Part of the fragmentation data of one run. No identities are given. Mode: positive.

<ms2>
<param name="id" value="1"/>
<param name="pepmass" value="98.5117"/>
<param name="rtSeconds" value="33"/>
<mz>96.0080 87.0061 86.0079 88.0062 97.0074 95.0091 77.9951 90.9510</mz>
<intensity>999 625 61 61 61 53 47 47</intensity>
</ms2>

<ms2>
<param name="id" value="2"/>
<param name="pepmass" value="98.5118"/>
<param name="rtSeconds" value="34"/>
<mz>96.0085 87.0040 88.0055 77.9828 90.9457 96.0979 86.0049 80.9284</mz>
<intensity>999 466 110 102 85 61 36 31</intensity>
</ms2>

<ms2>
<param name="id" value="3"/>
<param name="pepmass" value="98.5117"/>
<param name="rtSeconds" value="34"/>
<mz>96.0091 87.0051 88.0808 88.0229 79.0168</mz>
<intensity>999 261 133 125 101</intensity>
</ms2>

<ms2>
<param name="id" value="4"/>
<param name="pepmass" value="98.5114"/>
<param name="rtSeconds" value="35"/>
<mz>96.0075 87.0036 88.0222 96.1119 97.0103</mz>
<intensity>999 815 139 139 131</intensity>
</ms2>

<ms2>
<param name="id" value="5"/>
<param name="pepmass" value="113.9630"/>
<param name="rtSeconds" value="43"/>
<mz>113.9640 100.9429 90.9456 99.0214 83.0592 101.9551 107.9592 97.0631 108.9527 111.0100</mz>
<intensity>999 397 272 216 165 153 142 131 131 68</intensity>
</ms2>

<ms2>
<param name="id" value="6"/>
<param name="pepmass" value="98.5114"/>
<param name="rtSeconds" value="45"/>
<mz>87.0037 96.0086 90.9459 95.9745 96.1349</mz>
<intensity>999 352 105 75 67</intensity>
</ms2>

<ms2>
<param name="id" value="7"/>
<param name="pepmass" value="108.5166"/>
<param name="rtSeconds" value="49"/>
<mz>87.0038 96.0068 95.0114 98.0158 86.0087 99.0120 90.9478 97.9900</mz>
<intensity>999 642 375 140 122 118 108 108</intensity>
</ms2>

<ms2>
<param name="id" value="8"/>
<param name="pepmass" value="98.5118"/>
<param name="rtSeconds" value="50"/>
<mz>96.0087 87.0038 82.9953 97.0048 95.0113 86.0093</mz>
<intensity>999 549 99 96 91 85</intensity>
</ms2>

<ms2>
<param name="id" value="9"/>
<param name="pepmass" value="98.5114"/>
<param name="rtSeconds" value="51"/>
<mz>96.0088 87.0052 90.9470</mz>
<intensity>999 379 117</intensity>
</ms2>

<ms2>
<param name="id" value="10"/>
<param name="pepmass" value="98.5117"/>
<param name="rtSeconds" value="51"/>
<mz>96.0097 87.0038 97.0072 88.0214 93.0097 95.0090 90.9455</mz>
<intensity>999 768 189 101 98 72 46</intensity>
</ms2>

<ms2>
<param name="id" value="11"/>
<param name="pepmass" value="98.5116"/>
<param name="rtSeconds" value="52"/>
<mz>96.0091 87.0041 95.0141 88.0012</mz>
<intensity>999 755 101 86</intensity>
</ms2>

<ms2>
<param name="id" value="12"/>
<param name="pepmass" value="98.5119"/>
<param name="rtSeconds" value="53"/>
<mz>96.0082 87.0038 85.0192 95.0115</mz>
<intensity>999 453 96 96</intensity>
</ms2>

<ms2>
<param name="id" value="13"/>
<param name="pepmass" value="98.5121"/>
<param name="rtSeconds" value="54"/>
<mz>96.0088 87.0055 97.0114 86.0044 88.0048 87.0858</mz>
<intensity>999 578 125 61 53 49</intensity>
</ms2>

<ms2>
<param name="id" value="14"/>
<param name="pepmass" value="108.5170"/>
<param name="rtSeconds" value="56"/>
<mz>87.0028 96.0095 95.0119 86.0086 77.9879 87.0267 104.0186 98.0140 104.0790 99.0006 86.8995 90.9446</mz>
<intensity>999 579 305 118 98 92 92 87 87 70 67 62</intensity>
</ms2>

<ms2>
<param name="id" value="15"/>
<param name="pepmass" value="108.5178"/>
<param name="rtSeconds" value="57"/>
<mz>96.0094 87.0044 105.0121 86.0050 103.0164 95.0098 90.0249 104.0161</mz>
<intensity>999 401 215 158 118 111 107 104</intensity>
</ms2>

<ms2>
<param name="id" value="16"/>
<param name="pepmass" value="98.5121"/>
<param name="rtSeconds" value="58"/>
<mz>87.0037 96.0088 97.0072 95.0042 86.0069 88.0265</mz>
<intensity>999 650 206 76 54 49</intensity>
</ms2>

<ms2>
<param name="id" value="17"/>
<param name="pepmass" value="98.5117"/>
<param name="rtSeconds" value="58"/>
<mz>96.0083 87.0043 97.0088 79.0206 90.0096</mz>
<intensity>999 491 91 88 50</intensity>
</ms2>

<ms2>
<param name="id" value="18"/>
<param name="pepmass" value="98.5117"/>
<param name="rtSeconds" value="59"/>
<mz>87.0029 96.0095 90.9436 78.0034 95.0112 95.9857 89.0119</mz>
<intensity>999 806 118 112 103 68 56</intensity>
</ms2>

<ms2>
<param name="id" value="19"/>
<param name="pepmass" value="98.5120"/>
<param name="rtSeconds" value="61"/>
<mz>87.0049 96.0102 97.0099 88.0053 88.0242 90.9483 88.0451 87.0690</mz>
<intensity>999 843 225 116 98 87 80 47</intensity>
</ms2>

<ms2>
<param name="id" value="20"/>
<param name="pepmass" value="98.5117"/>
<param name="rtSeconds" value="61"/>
<mz>96.0104 87.0040 78.0064 95.0122</mz>
<intensity>999 524 163 120</intensity>
</ms2>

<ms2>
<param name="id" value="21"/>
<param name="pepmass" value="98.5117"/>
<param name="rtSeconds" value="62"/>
<mz>96.0081 87.0029 77.9991 85.0235 86.0063 79.0462</mz>
<intensity>999 776 133 88 75 48</intensity>
</ms2>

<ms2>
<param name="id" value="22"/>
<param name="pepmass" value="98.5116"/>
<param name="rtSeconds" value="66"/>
<mz>96.0086 87.0024 97.0083 82.0115 77.9989 88.9507</mz>
<intensity>999 554 250 113 99 65</intensity>
</ms2>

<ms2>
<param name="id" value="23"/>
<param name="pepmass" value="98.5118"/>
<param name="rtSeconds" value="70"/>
<mz>96.0087 87.0046 88.0026 88.0265 94.8824 86.8987</mz>
<intensity>999 525 245 107 48 38</intensity>
</ms2>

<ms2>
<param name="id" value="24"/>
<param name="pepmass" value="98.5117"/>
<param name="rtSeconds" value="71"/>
<mz>96.0096 87.0025 97.0086 90.0064 94.0301 76.9972</mz>
<intensity>999 367 304 162 152 88</intensity>
</ms2>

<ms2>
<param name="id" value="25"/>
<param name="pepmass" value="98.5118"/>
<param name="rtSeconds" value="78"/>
<mz>96.0088 87.0034 95.0067</mz>
<intensity>999 320 45</intensity>
</ms2>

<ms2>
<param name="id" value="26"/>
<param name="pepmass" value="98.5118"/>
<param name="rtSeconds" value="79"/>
<mz>96.0100 87.0040 80.9442 87.0451 97.0074</mz>
<intensity>999 323 126 118 57</intensity>
</ms2>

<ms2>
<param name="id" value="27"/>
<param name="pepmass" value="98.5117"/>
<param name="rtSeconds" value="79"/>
<mz>96.0091 87.0031 96.0941 95.0146 88.9508 97.0020</mz>
<intensity>999 390 63 55 50 40</intensity>
</ms2>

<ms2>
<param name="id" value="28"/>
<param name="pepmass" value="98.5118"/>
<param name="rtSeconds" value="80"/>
<mz>96.0089 87.0026 86.0058 86.8938</mz>
<intensity>999 311 122 46</intensity>
</ms2>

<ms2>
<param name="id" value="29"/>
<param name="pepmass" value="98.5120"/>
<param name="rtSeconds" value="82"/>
<mz>87.0036 96.0098 90.9475 95.0136 78.0025</mz>
<intensity>999 805 183 114 63</intensity>
</ms2>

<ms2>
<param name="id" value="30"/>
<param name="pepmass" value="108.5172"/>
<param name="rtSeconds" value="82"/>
<mz>87.0042 96.0082 95.0111 86.0056 98.0141 89.9523 79.0509 81.0329</mz>
<intensity>999 999 500 133 128 124 119 114</intensity>
</ms2>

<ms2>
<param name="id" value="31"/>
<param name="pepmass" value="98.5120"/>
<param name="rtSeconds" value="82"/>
<mz>96.0088 87.0039 97.0074</mz>
<intensity>999 937 265</intensity>
</ms2>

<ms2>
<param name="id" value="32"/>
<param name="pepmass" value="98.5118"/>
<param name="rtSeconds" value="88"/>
<mz>96.0092 87.0050 90.9480 86.9205 97.0089</mz>
<intensity>999 679 202 99 80</intensity>
</ms2>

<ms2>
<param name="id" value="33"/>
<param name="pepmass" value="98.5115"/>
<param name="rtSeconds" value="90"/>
<mz>87.0045 96.0094 87.0698 88.0060 86.0661 86.9758</mz>
<intensity>999 996 155 84 67 57</intensity>
</ms2>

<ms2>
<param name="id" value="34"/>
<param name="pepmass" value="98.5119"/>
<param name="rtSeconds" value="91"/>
<mz>96.0095 87.0034 89.0076 86.0045 88.0234</mz>
<intensity>999 498 137 107 104</intensity>
</ms2>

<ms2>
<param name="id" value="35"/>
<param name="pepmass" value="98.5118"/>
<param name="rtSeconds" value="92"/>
<mz>96.0096 87.0050 88.0229 87.1225 88.0089</mz>
<intensity>999 673 78 76 45</intensity>
</ms2>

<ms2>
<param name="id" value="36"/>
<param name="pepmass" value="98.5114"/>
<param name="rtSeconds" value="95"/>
<mz>87.0039 96.0102</mz>
<intensity>999 669</intensity>
</ms2>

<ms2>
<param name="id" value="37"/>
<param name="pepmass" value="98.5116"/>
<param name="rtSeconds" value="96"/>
<mz>96.0090 87.0043 95.0108 86.0077 97.0099</mz>
<intensity>999 200 161 143 73</intensity>
</ms2>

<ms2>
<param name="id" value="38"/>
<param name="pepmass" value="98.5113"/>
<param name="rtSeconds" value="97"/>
<mz>87.0036 96.0081 98.5101 87.5058 89.4966</mz>
<intensity>999 846 310 171 56</intensity>
</ms2>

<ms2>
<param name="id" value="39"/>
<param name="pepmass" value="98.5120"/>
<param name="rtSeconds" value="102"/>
<mz>87.0037 96.0089 77.9992 90.9388</mz>
<intensity>999 800 146 71</intensity>
</ms2>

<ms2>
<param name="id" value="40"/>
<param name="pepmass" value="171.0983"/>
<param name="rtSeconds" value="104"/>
<mz>171.1005 121.0063 157.0234 167.0146 158.9961 97.9936 139.0185 148.0181 155.9725 102.9991 99.0803 109.9587 124.9389 165.9383</mz>
<intensity>999 170 103 100 97 94 88 88 82 73 67 64 64 64</intensity>
</ms2>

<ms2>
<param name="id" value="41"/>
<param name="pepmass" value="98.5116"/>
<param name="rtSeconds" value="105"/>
<mz>96.0110 87.0033 86.0080 87.9961</mz>
<intensity>999 361 181 55</intensity>
</ms2>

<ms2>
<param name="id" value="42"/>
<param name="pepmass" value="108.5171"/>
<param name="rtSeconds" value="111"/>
<mz>96.0095 87.0049 95.0123 86.0088 98.0135 81.0370 105.0120 100.9413</mz>
<intensity>999 549 278 197 116 47 39 37</intensity>
</ms2>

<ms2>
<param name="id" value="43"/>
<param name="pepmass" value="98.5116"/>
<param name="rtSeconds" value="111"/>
<mz>96.0099 87.0043 90.9478 85.8721</mz>
<intensity>999 885 135 42</intensity>
</ms2>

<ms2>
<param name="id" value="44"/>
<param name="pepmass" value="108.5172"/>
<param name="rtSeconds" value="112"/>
<mz>87.0041 96.0090 95.0081</mz>
<intensity>999 450 180</intensity>
</ms2>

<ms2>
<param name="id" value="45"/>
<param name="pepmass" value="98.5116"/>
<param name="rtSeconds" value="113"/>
<mz>96.0085 87.0035 95.0133 90.0089</mz>
<intensity>999 612 96 94</intensity>
</ms2>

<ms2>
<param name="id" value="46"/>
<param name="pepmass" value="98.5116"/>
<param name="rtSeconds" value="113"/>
<mz>96.0093 87.0044 90.9451 80.9732 86.0047 74.9417 88.0024 90.9285</mz>
<intensity>999 611 83 75 62 59 46 46</intensity>
</ms2>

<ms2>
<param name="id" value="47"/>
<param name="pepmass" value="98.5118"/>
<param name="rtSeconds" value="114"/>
<mz>87.0034 96.0092 88.0041 95.0112 97.0083 88.9558 77.9848</mz>
<intensity>999 705 72 70 56 50 46</intensity>
</ms2>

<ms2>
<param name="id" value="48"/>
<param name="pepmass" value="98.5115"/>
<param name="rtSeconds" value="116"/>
<mz>96.0089 87.0034 90.9483 79.0154 96.1043</mz>
<intensity>999 505 53 47 36</intensity>
</ms2>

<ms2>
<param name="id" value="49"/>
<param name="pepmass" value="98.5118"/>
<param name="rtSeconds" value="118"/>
<mz>96.0095 87.0037 95.0106 97.0078 88.0033</mz>
<intensity>999 649 158 128 120</intensity>
</ms2>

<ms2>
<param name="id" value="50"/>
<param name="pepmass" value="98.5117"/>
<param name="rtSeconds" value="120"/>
<mz>96.0093 87.0041 97.0070 82.0642 95.0095 90.9489</mz>
<intensity>999 364 84 61 43 41</intensity>
</ms2>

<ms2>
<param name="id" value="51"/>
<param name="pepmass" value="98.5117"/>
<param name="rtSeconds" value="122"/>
<mz>96.0093 87.0035 95.0108 97.0089 96.0952 77.9998 96.1108</mz>
<intensity>999 753 329 123 112 101 51</intensity>
</ms2>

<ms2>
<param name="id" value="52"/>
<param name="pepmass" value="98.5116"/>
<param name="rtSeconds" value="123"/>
<mz>96.0084 87.0034 79.0162 88.0232 90.9459</mz>
<intensity>999 557 53 48 39</intensity>
</ms2>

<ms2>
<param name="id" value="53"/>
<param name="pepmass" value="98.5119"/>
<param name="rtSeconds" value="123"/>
<mz>96.0092 87.0038 95.0103 96.1325 86.0072</mz>
<intensity>999 612 134 74 69</intensity>
</ms2>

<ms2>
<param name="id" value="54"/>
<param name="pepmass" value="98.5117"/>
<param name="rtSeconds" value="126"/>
<mz>87.0032 96.0074 97.0089 88.0250 88.9490 92.9469</mz>
<intensity>999 785 201 166 94 53</intensity>
</ms2>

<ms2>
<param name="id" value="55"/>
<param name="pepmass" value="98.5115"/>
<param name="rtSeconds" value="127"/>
<mz>96.0096 87.0055 86.9894 95.0105 88.0064 77.9961</mz>
<intensity>999 228 141 141 123 105</intensity>
</ms2>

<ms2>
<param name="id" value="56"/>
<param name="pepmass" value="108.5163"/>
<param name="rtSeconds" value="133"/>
<mz>96.0093 87.0031 95.0118 86.0051 98.0154 99.9440</mz>
<intensity>999 834 289 260 219 99</intensity>
</ms2>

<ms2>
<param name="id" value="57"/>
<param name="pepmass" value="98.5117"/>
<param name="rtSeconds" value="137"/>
<mz>87.0043 96.0076 88.9668 97.0061</mz>
<intensity>999 565 77 30</intensity>
</ms2>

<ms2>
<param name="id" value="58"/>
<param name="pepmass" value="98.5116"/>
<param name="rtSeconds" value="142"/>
<mz>96.0093 87.0046 87.0676</mz>
<intensity>999 414 32</intensity>
</ms2>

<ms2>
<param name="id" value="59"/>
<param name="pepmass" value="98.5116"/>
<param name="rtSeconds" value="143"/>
<mz>96.0090 87.0034 95.0062 77.9995 97.0101</mz>
<intensity>999 328 148 80 80</intensity>
</ms2>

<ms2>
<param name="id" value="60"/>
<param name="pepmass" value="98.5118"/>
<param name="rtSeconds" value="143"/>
<mz>96.0095 87.0030 77.9968 90.9500 97.0083 87.0975</mz>
<intensity>999 492 81 81 81 57</intensity>
</ms2>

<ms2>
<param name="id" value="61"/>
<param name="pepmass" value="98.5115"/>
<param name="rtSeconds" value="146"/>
<mz>87.0035 96.0070 86.9799 97.0094 89.9616</mz>
<intensity>999 589 144 113 74</intensity>
</ms2>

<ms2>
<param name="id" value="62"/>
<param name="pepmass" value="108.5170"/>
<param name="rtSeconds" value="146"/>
<mz>87.0044 96.0084 86.0032 98.0113</mz>
<intensity>999 914 124 110</intensity>
</ms2>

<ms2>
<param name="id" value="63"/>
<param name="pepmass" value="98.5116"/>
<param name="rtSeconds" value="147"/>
<mz>96.0098 87.0066 97.0084</mz>
<intensity>999 474 76</intensity>
</ms2>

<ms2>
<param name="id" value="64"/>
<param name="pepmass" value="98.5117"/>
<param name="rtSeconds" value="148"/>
<mz>87.0039 96.0076 86.0196 88.0066</mz>
<intensity>999 898 101 101</intensity>
</ms2>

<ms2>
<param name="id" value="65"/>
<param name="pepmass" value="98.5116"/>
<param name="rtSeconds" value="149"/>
<mz>96.0083 87.0032 97.0103 77.9976 88.0050 80.9827 74.9389</mz>
<intensity>999 512 227 135 106 80 59</intensity>
</ms2>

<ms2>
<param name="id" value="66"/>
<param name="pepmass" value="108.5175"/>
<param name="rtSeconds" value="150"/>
<mz>96.0082 87.0042 95.0079 86.9429 77.9992 87.0790 86.0030</mz>
<intensity>999 848 169 105 100 96 50</intensity>
</ms2>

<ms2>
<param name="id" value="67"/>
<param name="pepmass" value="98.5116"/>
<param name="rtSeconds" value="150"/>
<mz>87.0034 96.0076 95.0107 86.9160 88.0071 89.9495</mz>
<intensity>999 953 188 134 130 125</intensity>
</ms2>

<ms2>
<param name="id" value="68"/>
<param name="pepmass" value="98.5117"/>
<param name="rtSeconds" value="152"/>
<mz>96.0091 87.0036 97.0102 90.9467 88.9507</mz>
<intensity>999 337 330 77 60</intensity>
</ms2>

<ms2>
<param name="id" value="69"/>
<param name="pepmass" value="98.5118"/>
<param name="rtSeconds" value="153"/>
<mz>96.0083 87.0022 97.0106 96.0408 77.9957</mz>
<intensity>999 382 335 108 71</intensity>
</ms2>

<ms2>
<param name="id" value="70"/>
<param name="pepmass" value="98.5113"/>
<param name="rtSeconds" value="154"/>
<mz>87.0046 96.0082 95.0114 88.0029 86.0070 90.9468 87.1074 88.9561</mz>
<intensity>999 937 219 144 109 85 55 50</intensity>
</ms2>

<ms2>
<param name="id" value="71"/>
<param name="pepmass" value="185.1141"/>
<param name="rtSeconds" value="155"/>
<mz>185.1134 98.9750 132.9652 84.9600 142.9619 161.9662 162.0381 180.0264 182.1030 116.9732 145.0038 164.0267 169.1567 139.0150</mz>
<intensity>999 156 142 115 113 90 77 63 63 59 59 59 54 52</intensity>
</ms2>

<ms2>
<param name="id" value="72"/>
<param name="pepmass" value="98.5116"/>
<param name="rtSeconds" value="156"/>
<mz>96.0089 87.0041 86.0076 97.0093 88.0231 95.0108</mz>
<intensity>999 900 83 65 39 37</intensity>
</ms2>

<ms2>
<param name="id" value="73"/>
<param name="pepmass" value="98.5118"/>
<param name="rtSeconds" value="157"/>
<mz>96.0084 87.0038 96.1194 85.0198 77.9999 80.9952 88.0063 88.0211</mz>
<intensity>999 394 82 80 66 59 55 52</intensity>
</ms2>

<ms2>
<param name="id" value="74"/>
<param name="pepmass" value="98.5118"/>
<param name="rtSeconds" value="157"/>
<mz>96.0091 87.0036 88.0040 90.9493</mz>
<intensity>999 782 78 58</intensity>
</ms2>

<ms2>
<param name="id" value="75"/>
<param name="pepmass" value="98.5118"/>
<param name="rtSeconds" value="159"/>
<mz>96.0099 87.0042 97.0100 88.0229 77.9978 94.9744 90.9438 86.0049</mz>
<intensity>999 576 178 83 70 70 55 53</intensity>
</ms2>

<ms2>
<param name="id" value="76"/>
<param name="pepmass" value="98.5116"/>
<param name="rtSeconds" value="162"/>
<mz>87.0035 96.0078 78.0026 85.8991 86.0068 97.0100</mz>
<intensity>999 850 88 69 69 53</intensity>
</ms2>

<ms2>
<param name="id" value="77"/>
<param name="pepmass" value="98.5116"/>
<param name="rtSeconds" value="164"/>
<mz>96.0094 87.0046 90.9474 77.9981</mz>
<intensity>999 671 104 76</intensity>
</ms2>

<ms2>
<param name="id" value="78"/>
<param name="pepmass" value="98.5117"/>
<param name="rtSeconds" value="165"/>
<mz>87.0037 96.0099 95.0116 82.9959 78.0400 90.9458</mz>
<intensity>999 667 177 102 83 79</intensity>
</ms2>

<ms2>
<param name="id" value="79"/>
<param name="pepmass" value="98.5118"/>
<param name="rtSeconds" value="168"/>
<mz>96.0088 87.0030 95.0088 95.9683 97.0089 90.9436</mz>
<intensity>999 663 152 125 109 62</intensity>
</ms2>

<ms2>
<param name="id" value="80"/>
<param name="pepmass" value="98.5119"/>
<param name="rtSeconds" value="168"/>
<mz>87.0033 96.0085 82.9954 97.0089 95.0044 89.9614</mz>
<intensity>999 914 119 112 109 65</intensity>
</ms2>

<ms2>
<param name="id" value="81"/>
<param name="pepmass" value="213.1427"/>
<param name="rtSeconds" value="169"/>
<mz>213.1405 129.0471 149.9384 145.0455 131.0246 195.1323 95.0072 113.0125 147.0211 131.9327 192.1270 194.1255 83.0833 130.0247</mz>
<intensity>999 384 145 134 126 119 76 75 75 69 56 56 47 47</intensity>
</ms2>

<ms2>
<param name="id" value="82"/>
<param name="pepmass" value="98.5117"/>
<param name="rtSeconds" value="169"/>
<mz>96.0090 87.0033 97.0095 90.9466 78.0012</mz>
<intensity>999 646 206 68 34</intensity>
</ms2>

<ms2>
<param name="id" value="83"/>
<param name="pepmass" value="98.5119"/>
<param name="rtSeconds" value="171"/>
<mz>96.0094 87.0041 97.0088 87.0618 90.0087</mz>
<intensity>999 810 208 57 57</intensity>
</ms2>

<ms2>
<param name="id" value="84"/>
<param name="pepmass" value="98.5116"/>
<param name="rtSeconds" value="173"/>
<mz>96.0088 87.0039 78.0030 90.9467 95.0120</mz>
<intensity>999 581 77 41 38</intensity>
</ms2>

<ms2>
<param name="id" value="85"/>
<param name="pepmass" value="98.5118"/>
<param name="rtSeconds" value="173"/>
<mz>96.0095 87.0040 77.9984 88.0235 96.1318 95.0547 86.0032 90.9466</mz>
<intensity>999 917 116 109 109 102 95 92</intensity>
</ms2>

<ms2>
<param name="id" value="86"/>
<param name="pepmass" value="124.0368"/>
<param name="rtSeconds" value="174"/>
<mz>124.0350 113.9642 99.9518 112.0141 109.0287 95.0870 95.0473 115.9376 82.9374 108.9567 90.9472</mz>
<intensity>999 361 166 152 147 114 105 105 90 86 81</intensity>
</ms2>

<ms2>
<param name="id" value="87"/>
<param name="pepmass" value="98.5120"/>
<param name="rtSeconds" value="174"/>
<mz>87.0037 96.0086 97.0098</mz>
<intensity>999 602 175</intensity>
</ms2>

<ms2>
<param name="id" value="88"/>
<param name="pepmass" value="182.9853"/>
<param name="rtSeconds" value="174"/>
<mz>159.9686 177.9835 113.9646 156.1363 141.9586 161.0142 90.9498 148.9758 160.0566 130.9637 125.9603 131.9666 157.9750 155.9859</mz>
<intensity>999 244 224 204 192 192 184 180 164 152 140 136 128 124</intensity>
</ms2>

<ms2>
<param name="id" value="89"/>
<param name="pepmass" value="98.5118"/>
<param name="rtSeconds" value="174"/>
<mz>96.0087 87.0039 97.0096 95.0128 88.0044 77.9991 87.1142</mz>
<intensity>999 922 259 166 153 149 47</intensity>
</ms2>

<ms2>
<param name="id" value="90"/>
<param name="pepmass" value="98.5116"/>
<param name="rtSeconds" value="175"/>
<mz>96.0094 87.0033 95.0091 87.0813 89.0706 97.0104 79.0184</mz>
<intensity>999 559 91 44 39 36 34</intensity>
</ms2>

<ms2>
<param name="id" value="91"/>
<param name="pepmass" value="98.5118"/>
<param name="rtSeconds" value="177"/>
<mz>87.0037 96.0080 87.0425 78.0015 95.0139 86.0058 97.0081</mz>
<intensity>999 952 96 85 85 78 67</intensity>
</ms2>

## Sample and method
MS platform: maXis
Method: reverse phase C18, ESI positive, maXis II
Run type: blank
Title: twin study
MassIVE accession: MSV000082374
